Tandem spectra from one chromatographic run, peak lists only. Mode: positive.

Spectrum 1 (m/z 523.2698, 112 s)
86.0975/3
104.1072/20
105.1108/5
124.9999/6
166.0619/2
184.0729/100
185.0763/28
258.1110/2
340.2928/4
505.3468/41
521.6881/3

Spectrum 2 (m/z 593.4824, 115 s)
59.0610/5
81.0697/5
146.9858/9
197.1292/5
209.1482/4
277.2114/11
277.2250/4
278.2250/6
279.2286/22
280.2330/16
291.2213/6
295.2246/4
297.2415/9
305.2418/7
313.2126/5
327.2952/4
403.3600/15
441.3723/4
445.3098/4
450.3514/4
461.3643/11
464.3742/13
474.2629/11
475.3732/12
522.4345/4
533.3062/11
533.3461/65
534.2712/5
539.4256/7
540.4468/18
548.2697/4
557.4539/50
558.4561/100
575.4651/80
576.4557/9
576.4802/19

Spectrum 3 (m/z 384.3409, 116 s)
59.0625/3
69.0708/5
81.0706/3
95.0866/3
111.1175/5
119.0889/5
121.1024/3
135.1131/2
165.1600/2
179.1405/5
179.1749/3
191.1766/8
193.0854/5
193.1946/2
208.1749/5
211.1648/3
212.1976/9
226.1880/3
227.1220/6
227.1345/4
228.1947/26
235.2066/2
242.2134/7
288.9297/7
307.3004/3
324.1906/13
324.2276/3
331.2951/10
335.2897/36
343.1914/6
349.3097/9
352.3195/100
367.2478/3
367.3106/4
384.3461/52

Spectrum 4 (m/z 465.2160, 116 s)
119.0834/11
131.0854/4
133.1077/3
145.0988/2
147.0212/3
149.0517/8
149.0951/3
165.0414/3
167.0662/6
195.0369/2
197.0724/12
206.1598/4
208.1326/3
209.1285/3
213.0515/9
220.1248/41
222.1387/7
223.1477/6
223.1682/6
225.0633/7
235.1483/100
237.1633/35
259.0110/4
281.1078/15
299.1213/5
313.1327/6
331.1451/60
402.3408/3
405.1707/5
409.1200/3
412.3424/4
430.3290/9
430.3558/3
448.2269/9
448.3471/15
465.2091/22

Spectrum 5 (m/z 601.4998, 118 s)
59.0617/1
153.0624/1
173.1545/1
177.1107/1
184.0728/2
303.2143/2
319.1775/1
319.1928/2
320.1910/1
320.2021/4
321.2032/6
321.2364/3
338.2005/2
339.1935/1
393.1616/2
416.2555/1
443.1782/1
481.1610/2
530.4281/1
541.2862/1
541.3161/3
565.4750/1
565.4995/1
566.4420/3
583.3669/3
583.4770/3
583.5067/2
584.4343/1
601.4937/100

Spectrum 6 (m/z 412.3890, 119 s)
59.0626/54
102.1249/2
325.2079/4
336.3154/6
395.2750/7
395.3109/3
412.3830/100

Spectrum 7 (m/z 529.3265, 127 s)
89.0620/2
104.1068/5
133.0874/1
162.9419/2
177.1140/3
309.2098/2
327.2022/2
327.2967/2
329.2107/3
330.1982/7
445.1912/2
455.1327/4
469.1704/3
469.2857/1
470.2998/2
473.1015/2
473.1336/9
490.7629/3
492.3087/3
492.3401/18
499.7877/3
529.3301/100

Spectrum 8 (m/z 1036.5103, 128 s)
119.0851/5
263.1277/2
307.1153/2
397.1986/6
411.1816/3
531.2727/100
548.2981/44
1036.5043/29

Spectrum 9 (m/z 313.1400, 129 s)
59.0697/9
65.0406/4
91.0538/48
145.1015/2
149.0224/45
165.0968/4
205.0852/14
205.1000/4
222.1280/6
225.1165/6
289.9500/4
295.1941/100
296.1945/5

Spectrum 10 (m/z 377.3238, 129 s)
57.0724/3
83.0493/3
89.0595/5
98.9722/3
129.0090/7
133.0847/4
143.0843/3
147.0204/26
159.0811/4
165.0337/4
175.0157/9
195.1221/27
214.9550/3
223.0387/3
223.0488/3
241.0580/10
256.9612/100
274.9690/8
274.9774/3
279.1119/4
295.1918/22
316.9834/5
317.0042/11
317.1844/8
321.0271/49

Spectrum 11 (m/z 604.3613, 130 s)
74.0977/10
119.0828/4
263.1188/1
307.1232/1
397.2006/3
433.1559/1
524.4471/1
531.2777/11
548.2526/2
587.3510/3
587.4314/1
604.3571/100

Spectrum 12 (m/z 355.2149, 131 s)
295.1932/100
296.1994/3
313.2046/24
355.2146/11

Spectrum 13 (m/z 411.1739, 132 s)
59.0624/8
59.0910/2
60.0659/3
111.1198/2
133.0657/26
152.0686/3
172.9426/3
180.1698/6
208.1685/2
221.1320/4
233.0413/7
277.1152/2
304.7002/3
306.1344/2
308.1417/4
308.1491/6
310.1688/37
311.1816/4
327.0758/57
328.1704/4
328.1822/6
347.1184/1
351.1901/12
351.2241/2
351.2388/15
352.1855/4
369.1216/29
369.2092/6
370.1924/16
394.2691/5
394.3622/9
411.1771/100

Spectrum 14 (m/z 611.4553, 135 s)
277.2138/3
279.2327/7
280.2339/5
294.2510/3
295.1942/100
298.2448/2
313.2042/26
313.2390/2
355.2153/13
390.3502/3
404.3594/6
510.3509/4
524.3749/3
551.4316/82
558.4605/14
569.4389/9
576.4646/30
594.4740/24
611.4559/21

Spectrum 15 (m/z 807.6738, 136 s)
295.1937/61
313.2014/23
551.3379/5
551.4298/100
553.2546/10
569.4489/11
649.3813/4
687.3571/3
747.3263/4
747.4092/2
747.4401/2
807.6735/60

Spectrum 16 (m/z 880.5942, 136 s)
119.0847/6
133.0647/3
151.0953/6
263.1271/3
333.2961/6
350.3259/10
397.1993/7
531.2728/100
548.2994/39
760.4747/2
880.5892/26

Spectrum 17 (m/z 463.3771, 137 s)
59.0634/3
314.0000/1
326.0403/4
362.2283/11
371.0869/2
403.2085/3
419.3031/1
445.3250/11
445.3625/5
446.1190/5
446.2934/2
446.3232/3
463.3756/100

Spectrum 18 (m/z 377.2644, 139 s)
98.9764/5
133.0808/3
147.0228/3
154.9399/2
175.0136/8
177.1140/3
195.1208/8
256.9636/100
257.9658/2
274.9727/18
295.1910/12
313.1988/5
316.9985/5
317.0161/4
321.0305/5
377.2643/91

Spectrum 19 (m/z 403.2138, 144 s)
321.2080/30
339.2132/4
339.2210/5
343.1953/19
361.2024/1
362.2452/2
403.2122/100

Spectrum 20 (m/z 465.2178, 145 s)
119.0848/7
128.0606/3
167.0652/5
171.1340/4
172.1390/3
197.0698/5
208.1277/5
220.1241/46
222.1373/4
223.1432/22
233.1262/4
235.1457/100
237.1614/16
281.1045/6
299.1172/7
305.2299/4
313.1295/10
313.1450/2
331.1442/77
361.2017/31
403.2023/15
405.2037/9
405.2260/9
430.0754/5

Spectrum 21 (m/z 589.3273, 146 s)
59.0624/13
282.2438/1
300.2621/1
306.2464/2
307.2013/1
317.2568/1
335.2193/1
370.1694/1
425.2000/1
485.2567/1
529.2159/3
529.3310/1
529.3602/1
531.2781/2
553.4200/1
554.4289/1
572.4259/1
572.5053/1
587.5402/3
589.3260/100

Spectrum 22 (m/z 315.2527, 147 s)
88.1135/7
98.9777/6
119.0910/12
139.1081/11
149.0587/9
241.1742/3
256.2649/26
269.2660/34
279.2229/3
279.2370/3
280.2663/3
297.2407/13
298.2753/100
315.2515/7

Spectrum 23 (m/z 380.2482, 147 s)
81.0188/4
102.1277/2
193.1462/9
195.1205/9
221.1728/3
222.1462/13
238.1349/3
251.0495/5
321.2087/100
339.1807/7
339.2201/15
363.2952/3
363.3102/6
363.3228/3
380.2465/24

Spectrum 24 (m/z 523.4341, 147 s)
59.0621/16
184.0735/28
185.0736/7
235.1682/11
239.1969/3
279.2293/3
321.2173/11
371.3055/2
371.3272/2
389.3352/2
403.2112/100
403.2492/4
421.2065/6
421.2311/9
463.2242/35
469.4059/4
481.2182/3
481.2399/3
487.4093/3
505.3538/4
505.4128/27
505.4362/6
506.2038/3
523.4356/41

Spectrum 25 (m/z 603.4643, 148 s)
320.1922/3
321.2085/89
339.2210/16
603.4587/100

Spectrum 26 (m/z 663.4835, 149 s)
184.0705/2
321.2074/100
322.2144/3
339.2167/23
381.2352/16
522.3174/3
603.4605/89
663.4819/10

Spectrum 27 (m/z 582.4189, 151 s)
104.1070/4
184.0723/13
300.2891/3
506.3533/6
524.3697/100

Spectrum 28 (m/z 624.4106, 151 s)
59.0631/21
162.9447/2
184.0759/4
296.0503/3
447.2019/7
459.2192/3
506.2940/12
507.3028/2
508.2919/2
562.3098/84
580.3295/8
607.4724/14
624.4028/100

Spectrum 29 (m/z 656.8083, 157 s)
337.0239/3
393.0829/2
525.1788/4
526.1847/5
527.1829/9
581.2395/18
582.2440/11
583.2455/42
637.3016/50
638.3094/3
639.3082/100
640.3118/4
648.2951/2
654.3274/6
656.8058/17

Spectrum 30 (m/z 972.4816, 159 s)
525.1763/2
581.2397/16
637.3004/100
638.3059/4
654.3276/31
972.4774/24

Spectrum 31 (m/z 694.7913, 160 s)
59.0622/21
337.0239/3
355.2101/3
393.0879/3
525.1780/12
579.5154/7
579.5337/30
581.2422/39
628.2495/2
634.4398/21
635.4628/3
637.3073/100
654.3450/3
656.2800/45
665.2864/3
677.3659/6
679.2067/4
686.2903/54
686.8104/6
693.1777/3

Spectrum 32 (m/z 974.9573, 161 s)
581.2415/13
582.2426/2
637.3032/100
638.3056/15
639.3094/12
640.3110/6
654.3297/17
655.3265/4
656.3325/3
659.2859/68
660.2877/2
966.4515/6
974.9617/85

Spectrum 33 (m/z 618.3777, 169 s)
88.0776/1
88.1129/48
119.0860/1
337.2350/2
338.2370/3
339.2516/1
340.2527/2
531.2745/4
618.3758/100

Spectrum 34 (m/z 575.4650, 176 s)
133.0971/2
147.1147/3
223.0516/2
225.1623/1
241.0662/3
243.1822/1
277.2119/4
321.0271/6
321.2484/3
335.1674/3
335.1815/4
377.0929/15
389.3405/3
433.1537/36
433.3320/13
539.4406/2
539.4628/10
557.4131/5
557.4378/2
557.4615/11
557.4828/3
575.4586/100

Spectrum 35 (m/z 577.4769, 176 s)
119.0831/25
119.0913/7
120.0864/17
121.0946/4
133.0670/5
184.0796/12
263.1179/30
298.9533/4
391.3688/32
405.3677/25
419.3892/17
517.3900/9
532.2763/100
541.4454/19
559.4299/14
559.4733/34
560.3215/14
577.4800/64

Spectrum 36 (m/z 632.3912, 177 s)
60.0818/2
88.1143/7
100.1089/2
100.1194/1
102.1283/52
268.2965/12
382.1832/1
518.2556/4
518.2721/13
520.2553/1
520.2689/4
522.2635/4
532.2808/1
615.4736/1
632.3904/100

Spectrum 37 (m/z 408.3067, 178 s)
81.0192/13
94.0272/4
136.0720/4
137.0814/2
149.0238/25
150.0879/4
164.1039/5
165.1122/2
167.0358/3
178.1202/9
192.1376/7
195.1221/3
206.1512/11
220.1657/5
221.1748/61
222.1807/5
236.1608/3
248.1603/7
249.1658/6
249.2024/2
250.1773/100
266.1724/36
278.2012/3
279.1586/5
294.1628/3
294.2088/2
334.3140/3
362.3052/19
391.2562/3
391.2794/5
391.3426/4
406.2921/21
408.3075/75

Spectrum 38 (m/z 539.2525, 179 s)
86.0995/8
104.1128/3
125.0022/3
131.0844/2
159.0815/45
166.0662/2
167.1036/6
175.0195/14
184.0742/65
185.0747/16
223.1695/5
231.0668/11
253.1229/4
356.3176/12
416.9497/10
483.2069/3
504.4182/19
509.3035/8
521.3709/17
522.4209/30
522.4402/13
539.2568/100

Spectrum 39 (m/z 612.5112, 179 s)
139.1117/9
169.1239/9
171.1009/9
185.1178/9
197.1592/5
243.2058/15
245.2249/8
261.2204/8
263.2354/16
279.2328/100
281.2455/16
297.2417/71
299.2690/5
315.2527/68
393.3645/6
405.3592/5
405.3766/17
419.3804/5
435.3328/5
435.3529/5
457.0104/6
487.0508/8
505.0723/7
531.4399/5
531.4741/14
541.4529/8
553.2491/14
559.4396/12
559.4678/32
559.5027/7
577.4868/64
577.5186/5
595.2610/7
595.4765/40
595.4983/32
612.5156/79

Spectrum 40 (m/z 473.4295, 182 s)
88.1127/100
473.4289/57

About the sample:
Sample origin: Homo sapiens
Study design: Lipidomics of retinal exudates in Coats disease, comparing subretinal fluid and cyst/blood-derived material with plasma from patients and a control. Pooled plasma, lipid standards and experiment pools serve as quality and reference samples.
Run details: material: plasma; clinical group: control
Title: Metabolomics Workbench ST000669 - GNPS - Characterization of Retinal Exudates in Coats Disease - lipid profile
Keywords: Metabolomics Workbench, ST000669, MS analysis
